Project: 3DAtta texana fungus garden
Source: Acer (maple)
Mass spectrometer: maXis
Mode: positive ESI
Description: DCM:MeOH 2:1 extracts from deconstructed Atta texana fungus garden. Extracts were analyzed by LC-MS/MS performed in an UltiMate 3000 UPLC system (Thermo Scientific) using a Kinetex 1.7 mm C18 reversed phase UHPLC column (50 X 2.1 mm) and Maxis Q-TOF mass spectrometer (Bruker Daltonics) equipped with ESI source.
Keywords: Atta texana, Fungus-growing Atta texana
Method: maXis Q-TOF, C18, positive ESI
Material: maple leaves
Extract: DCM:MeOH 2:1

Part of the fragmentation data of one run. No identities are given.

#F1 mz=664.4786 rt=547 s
{"mz_values": [262.2511, 334.1989, 380.2052, 440.2263, 492.3322, 552.3505, 553.3576, 648.6370, 662.4965, 664.4801], "intensity_values": [931, 1011, 1599, 1919, 979, 4194, 2120, 859, 817, 10000]}

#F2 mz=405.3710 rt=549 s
{"mz_values": [109.0985, 119.0822, 139.0746, 177.0938, 178.0916, 181.1199, 195.1393, 209.1597, 403.3510, 405.3720], "intensity_values": [2217, 1670, 2866, 3247, 1744, 3357, 2607, 1799, 3320, 10000]}

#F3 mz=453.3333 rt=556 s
{"mz_values": [163.1498, 168.1437, 187.0354, 187.0784, 188.0388, 205.0484, 265.1779, 453.3333], "intensity_values": [429, 465, 10000, 533, 1113, 1448, 417, 1534]}

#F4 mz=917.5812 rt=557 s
{"mz_values": [551.2647, 552.2686, 553.2729, 606.2463, 607.2570, 639.2812, 640.2852, 830.5764, 885.5562, 917.5841], "intensity_values": [10000, 5791, 1804, 1766, 2042, 5630, 1753, 901, 1081, 7134]}

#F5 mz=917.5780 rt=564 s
{"mz_values": [551.2647, 552.2687, 553.2704, 607.2587, 638.2753, 639.2831, 640.2827, 641.2870, 830.5660, 917.5782], "intensity_values": [10000, 5796, 1471, 897, 580, 4065, 1843, 580, 1268, 4780]}

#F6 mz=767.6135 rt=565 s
{"mz_values": [195.0011, 244.1309, 262.1463, 280.1537, 290.1351, 306.1327, 308.1485, 309.1534, 326.1544, 767.6186], "intensity_values": [850, 854, 1851, 1017, 1268, 871, 10000, 2157, 1235, 1552]}

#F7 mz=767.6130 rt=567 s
{"mz_values": [195.0030, 244.1319, 251.0904, 262.1450, 290.1393, 306.1347, 308.1491, 309.1498, 326.1588, 767.6176], "intensity_values": [2128, 735, 1398, 1709, 1467, 757, 10000, 1870, 858, 1310]}

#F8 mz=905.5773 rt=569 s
{"mz_values": [433.2236, 567.2488, 625.2686, 626.2863, 627.2825, 628.2781, 631.2498, 847.6331, 903.5734, 905.5734], "intensity_values": [2301, 4087, 2134, 7793, 8633, 3408, 3992, 2673, 2798, 10000]}

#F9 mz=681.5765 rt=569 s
{"mz_values": [190.1260, 192.1399, 220.0988, 262.1063, 263.1111, 264.1220, 265.1173, 280.1192, 282.1326, 392.2386], "intensity_values": [1654, 938, 1798, 5337, 1499, 10000, 1079, 4407, 3308, 997]}

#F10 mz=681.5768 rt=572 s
{"mz_values": [190.1185, 192.1386, 225.0736, 236.1312, 264.1237, 265.1225, 280.1190, 282.1322, 283.1349, 681.5720], "intensity_values": [648, 2563, 549, 678, 10000, 1017, 533, 4153, 777, 663]}

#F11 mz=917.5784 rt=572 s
{"mz_values": [551.2662, 552.2692, 553.2731, 607.2504, 639.2798, 640.2853, 830.5722, 831.5697, 915.6017, 917.5795], "intensity_values": [10000, 5112, 1315, 721, 4541, 1852, 1119, 742, 2130, 4954]}

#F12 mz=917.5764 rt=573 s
{"mz_values": [551.2638, 552.2686, 553.2751, 579.2432, 607.2533, 639.2815, 640.2797, 830.5697, 831.5784, 917.5770], "intensity_values": [10000, 5293, 1477, 525, 582, 4360, 1326, 770, 626, 4448]}

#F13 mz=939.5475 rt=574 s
{"mz_values": [313.2740, 339.2863, 340.2935, 556.1965, 557.2003, 558.1937, 577.5210, 629.2256, 630.2278, 631.2239], "intensity_values": [3540, 2791, 966, 3538, 2251, 1086, 2410, 10000, 4973, 3005]}

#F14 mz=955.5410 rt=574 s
{"mz_values": [573.1978, 588.2216, 627.2064, 628.2083, 645.2176, 646.2162, 675.2283, 677.2426, 678.2444, 955.5402], "intensity_values": [2937, 4529, 3259, 3027, 7705, 3726, 4844, 10000, 5020, 2839]}

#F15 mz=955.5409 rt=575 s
{"mz_values": [588.2212, 589.2238, 615.2083, 627.2060, 645.2197, 646.2225, 675.2288, 676.2324, 677.2430, 678.2454], "intensity_values": [10000, 5220, 3086, 2837, 5908, 3464, 5957, 3660, 7637, 3911]}

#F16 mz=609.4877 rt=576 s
{"mz_values": [111.0446, 163.1106, 165.0914, 166.0931, 181.1227, 203.1048, 205.1212, 217.1207, 427.3586, 495.2751], "intensity_values": [917, 914, 10000, 1245, 3057, 1207, 696, 1032, 750, 570]}

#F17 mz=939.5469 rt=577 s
{"mz_values": [556.1943, 557.1993, 558.1979, 574.2091, 587.2128, 629.2236, 630.2271, 631.2272, 647.2332, 661.2579], "intensity_values": [4700, 1729, 1052, 898, 786, 10000, 4412, 3386, 1064, 909]}

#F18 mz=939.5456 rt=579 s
{"mz_values": [556.1969, 557.1993, 558.2037, 574.2053, 629.2257, 630.2288, 631.2294, 647.2379, 661.2447, 939.5541], "intensity_values": [3943, 1741, 812, 895, 10000, 4355, 2405, 478, 999, 850]}

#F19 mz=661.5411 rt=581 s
{"mz_values": [135.1169, 201.1606, 275.2018, 303.2671, 313.2761, 331.2626, 332.2678, 405.3049, 423.3099, 661.5506], "intensity_values": [786, 482, 910, 1416, 2174, 10000, 1592, 610, 550, 3389]}

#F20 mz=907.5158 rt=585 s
{"mz_values": [542.2137, 569.1982, 570.2050, 597.1947, 601.2202, 628.2156, 629.2200, 630.2236, 631.2260, 632.2248], "intensity_values": [696, 4832, 2773, 1433, 924, 1670, 10000, 3313, 2407, 950]}

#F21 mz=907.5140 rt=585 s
{"mz_values": [541.2051, 569.2007, 570.1995, 571.2007, 597.1972, 601.2222, 628.2112, 629.2206, 630.2242, 631.2136], "intensity_values": [812, 6216, 2720, 743, 1382, 1005, 1757, 10000, 5083, 2201]}

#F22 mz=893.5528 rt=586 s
{"mz_values": [539.2382, 540.2394, 541.2414, 615.2541, 616.2529, 893.5509], "intensity_values": [10000, 4290, 710, 2350, 593, 3301]}

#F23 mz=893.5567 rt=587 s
{"mz_values": [539.2396, 540.2446, 541.2438, 615.2557, 616.2613, 893.5488], "intensity_values": [10000, 2910, 610, 2510, 774, 2120]}

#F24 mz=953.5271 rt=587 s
{"mz_values": [588.2202, 589.2220, 615.2132, 616.2070, 643.2014, 644.2031, 645.2116, 675.2268, 676.2334, 677.2364], "intensity_values": [3660, 2700, 2264, 2183, 10000, 5479, 2908, 7959, 3711, 3296]}

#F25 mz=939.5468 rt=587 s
{"mz_values": [556.1973, 557.1875, 595.2358, 627.2411, 629.2217, 630.2243, 631.2252, 659.2871, 661.2441, 664.2360], "intensity_values": [4370, 1436, 1251, 2590, 10000, 4146, 2004, 1211, 1869, 1588]}

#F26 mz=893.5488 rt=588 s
{"mz_values": [539.2390, 540.2405, 541.2510, 615.2514, 616.2567, 893.5525], "intensity_values": [10000, 3040, 447, 2213, 460, 2161]}

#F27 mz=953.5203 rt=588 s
{"mz_values": [557.1985, 588.2188, 589.2177, 615.2053, 643.2001, 644.2032, 645.2034, 675.2278, 676.2291, 677.2283], "intensity_values": [1071, 2300, 1126, 1705, 10000, 4417, 2778, 2729, 1276, 1002]}

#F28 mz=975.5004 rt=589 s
{"mz_values": [593.1943, 594.2006, 637.1862, 638.1932, 639.1774, 665.1779, 666.1869, 667.1794, 696.1981, 697.2015], "intensity_values": [5469, 3269, 8350, 4377, 2117, 10000, 5015, 2913, 4072, 3430]}

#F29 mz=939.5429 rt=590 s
{"mz_values": [556.1870, 558.1829, 574.2028, 629.2187, 630.2211, 631.1872, 645.2050, 661.2398, 662.2570, 939.5421], "intensity_values": [4597, 1346, 1558, 10000, 4023, 985, 1322, 1221, 1279, 1170]}

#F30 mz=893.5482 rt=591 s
{"mz_values": [539.2367, 540.2408, 541.2448, 615.2549, 616.2554, 893.5502], "intensity_values": [10000, 3611, 722, 2012, 657, 2103]}

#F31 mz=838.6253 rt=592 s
{"mz_values": [179.1782, 211.0697, 296.1316, 377.2067, 467.2711, 543.2318, 571.4433, 662.6042, 822.5818, 838.6326], "intensity_values": [419, 389, 634, 364, 359, 429, 364, 1896, 384, 10000]}

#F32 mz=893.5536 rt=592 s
{"mz_values": [539.2394, 540.2440, 541.2451, 615.2563, 616.2585, 893.5565], "intensity_values": [10000, 2900, 503, 1660, 789, 2073]}

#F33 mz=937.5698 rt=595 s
{"mz_values": [492.2095, 493.2132, 556.1978, 599.2473, 627.2438, 628.2441, 629.2252, 630.2252, 659.2682, 660.2708], "intensity_values": [6938, 2291, 1807, 3047, 9907, 3066, 6499, 2976, 10000, 3936]}

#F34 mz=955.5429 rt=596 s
{"mz_values": [555.1880, 572.1783, 573.1871, 627.2155, 628.2149, 645.2190, 646.2124, 677.2440, 678.2529, 927.5105], "intensity_values": [2842, 1555, 2112, 6768, 2401, 7837, 5479, 10000, 5010, 1649]}

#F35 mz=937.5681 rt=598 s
{"mz_values": [432.1904, 492.2123, 493.2157, 599.2493, 600.2515, 627.2447, 628.2465, 629.2302, 659.2705, 660.2738], "intensity_values": [1076, 6460, 1912, 2781, 988, 6904, 2454, 1140, 10000, 3853]}

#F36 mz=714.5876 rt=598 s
{"mz_values": [195.0643, 221.0443, 223.0570, 241.0687, 242.0748, 297.1346, 315.1477, 597.4860, 598.4897, 619.4742], "intensity_values": [3547, 5747, 2717, 10000, 1935, 2209, 1970, 9180, 3838, 4358]}

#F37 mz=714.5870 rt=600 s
{"mz_values": [169.0508, 221.0421, 223.0612, 239.0591, 241.0682, 277.1790, 574.4913, 597.4888, 598.4952, 619.4720], "intensity_values": [3425, 5488, 2268, 2426, 5342, 5708, 2194, 10000, 3018, 5054]}

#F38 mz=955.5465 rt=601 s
{"mz_values": [555.1864, 573.1928, 621.2335, 627.2122, 628.2096, 645.2182, 646.2244, 677.2427, 678.2492, 679.2629], "intensity_values": [2991, 2866, 2834, 5776, 3972, 7236, 2834, 10000, 6045, 2683]}

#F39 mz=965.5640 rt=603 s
{"mz_values": [552.2042, 611.2244, 613.2177, 623.2289, 637.2349, 655.2347, 656.2503, 686.2599, 687.2640, 965.5673], "intensity_values": [2136, 4905, 2703, 2186, 2581, 7812, 5645, 4568, 10000, 8149]}

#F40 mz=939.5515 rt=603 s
{"mz_values": [492.2160, 556.1949, 557.2015, 574.2034, 627.2455, 629.2242, 630.2267, 631.2259, 659.2716, 660.2744], "intensity_values": [1688, 4233, 2397, 1176, 2031, 10000, 5010, 2239, 2507, 1185]}

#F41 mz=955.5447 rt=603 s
{"mz_values": [555.1864, 627.2109, 628.2077, 645.2198, 646.2241, 647.2192, 677.2501, 678.2475, 679.2546, 955.5485], "intensity_values": [2827, 5918, 2639, 9795, 4106, 3145, 10000, 5605, 2332, 3867]}

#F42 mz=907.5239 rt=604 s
{"mz_values": [547.2699, 569.2092, 570.2103, 609.2806, 626.2740, 628.2104, 629.2300, 630.2255, 631.2334, 904.5668], "intensity_values": [3005, 5869, 2996, 3013, 3894, 4854, 10000, 7188, 3708, 5059]}

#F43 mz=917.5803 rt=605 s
{"mz_values": [621.2711, 622.2756, 623.2737, 638.2740, 639.2819, 640.2874, 641.2574, 899.5726, 900.5618, 917.5772], "intensity_values": [10000, 4077, 2115, 3274, 7471, 2520, 3779, 3613, 2469, 5806]}

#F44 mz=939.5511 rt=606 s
{"mz_values": [556.1960, 557.1990, 558.2021, 574.2060, 629.2264, 630.2279, 631.2261, 632.2276, 661.2530, 939.5527], "intensity_values": [4370, 2174, 712, 764, 10000, 5190, 2000, 512, 874, 711]}

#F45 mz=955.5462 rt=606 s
{"mz_values": [572.1904, 573.2004, 627.2125, 645.2222, 646.2244, 647.2233, 677.2496, 678.2529, 679.2458, 955.5396], "intensity_values": [3281, 2781, 5229, 9624, 5117, 3220, 10000, 4275, 2385, 2949]}

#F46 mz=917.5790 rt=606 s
{"mz_values": [621.2712, 622.2706, 638.2712, 639.2811, 640.2808, 641.2604, 642.2679, 899.5621, 900.5684, 917.5763], "intensity_values": [10000, 4265, 2479, 7754, 2874, 6367, 2498, 2761, 2306, 3948]}

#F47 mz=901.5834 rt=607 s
{"mz_values": [565.2427, 591.2587, 592.2645, 609.2703, 621.2789, 624.2653, 625.2673, 626.2672, 899.5610, 901.5792], "intensity_values": [5225, 10000, 2583, 2537, 3730, 3267, 9043, 2656, 5400, 2817]}

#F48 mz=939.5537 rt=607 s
{"mz_values": [556.1959, 557.1952, 558.1992, 574.2051, 574.2437, 629.2280, 630.2267, 631.2247, 661.2592, 939.5528], "intensity_values": [3589, 2178, 1351, 1490, 1021, 10000, 4360, 2013, 1526, 978]}

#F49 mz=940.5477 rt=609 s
{"mz_values": [556.1913, 557.2028, 558.1829, 574.2003, 629.2269, 630.2297, 631.2333, 632.2211, 661.2542, 662.2548], "intensity_values": [3015, 1697, 783, 1075, 10000, 4546, 2484, 1615, 921, 1023]}

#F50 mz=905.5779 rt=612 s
{"mz_values": [565.2480, 566.2576, 577.2476, 609.2651, 610.2665, 625.2610, 626.2688, 887.5694, 903.5673, 905.5741], "intensity_values": [5840, 4407, 3076, 10000, 3979, 8032, 5000, 3972, 8032, 5576]}

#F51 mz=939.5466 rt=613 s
{"mz_values": [556.1947, 557.1949, 558.1972, 574.2026, 629.2234, 630.2250, 631.2238, 661.2461, 662.2545, 939.5414], "intensity_values": [4021, 2107, 958, 1018, 10000, 5073, 2617, 1038, 558, 966]}

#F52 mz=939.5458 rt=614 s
{"mz_values": [556.1935, 557.1987, 558.1975, 574.2114, 629.2234, 630.2255, 631.2278, 632.2249, 661.2442, 939.5477], "intensity_values": [3831, 2394, 1033, 800, 10000, 4688, 2166, 563, 1260, 732]}

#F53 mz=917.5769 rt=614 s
{"mz_values": [551.2648, 552.2717, 579.2605, 607.2541, 639.2794, 640.2809, 641.2657, 885.5536, 886.5560, 917.5768], "intensity_values": [1858, 1561, 3081, 2573, 9258, 3711, 2462, 3535, 2391, 10000]}

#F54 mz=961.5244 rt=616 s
{"mz_values": [579.2219, 623.2147, 624.2093, 625.2247, 647.2108, 648.2183, 651.2063, 652.2089, 682.2206, 683.2181], "intensity_values": [5269, 10000, 4207, 2622, 2039, 2202, 4343, 3376, 7051, 3401]}

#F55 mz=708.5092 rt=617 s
{"mz_values": [439.1996, 495.2640, 496.2668, 551.3264, 552.3334, 607.3885, 608.3941, 663.4525, 664.4550, 665.4578], "intensity_values": [1829, 9902, 3027, 10000, 3762, 8560, 3650, 6489, 2681, 1036]}

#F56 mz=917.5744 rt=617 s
{"mz_values": [552.2585, 565.2372, 579.2592, 580.2654, 607.2497, 639.2830, 640.2753, 885.5413, 886.5570, 917.5728], "intensity_values": [2229, 2932, 8447, 2881, 2815, 8989, 3540, 4385, 2507, 10000]}

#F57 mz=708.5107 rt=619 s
{"mz_values": [439.1978, 495.2631, 496.2670, 551.3271, 552.3306, 607.3893, 608.3914, 609.4001, 663.4493, 664.4558], "intensity_values": [1321, 9194, 3457, 9526, 3489, 10000, 4873, 1203, 7534, 2952]}

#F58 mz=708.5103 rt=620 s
{"mz_values": [439.2021, 495.2650, 496.2686, 551.3271, 552.3314, 607.3897, 608.3927, 609.3929, 663.4529, 664.4551], "intensity_values": [1426, 9253, 2659, 9849, 3677, 10000, 3450, 776, 6553, 3044]}

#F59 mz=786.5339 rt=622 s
{"mz_values": [121.1013, 123.0880, 124.0876, 125.0885, 125.1109, 184.0710, 191.1833, 337.2673, 595.4742, 617.4661], "intensity_values": [1473, 1547, 10000, 1829, 1139, 1170, 1139, 1212, 1139, 1389]}

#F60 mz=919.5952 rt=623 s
{"mz_values": [551.2706, 565.2503, 579.2675, 623.2722, 638.2759, 639.2767, 640.2826, 641.2668, 917.5842, 919.5889], "intensity_values": [2362, 1565, 4019, 1687, 2239, 10000, 4817, 2629, 9492, 7061]}
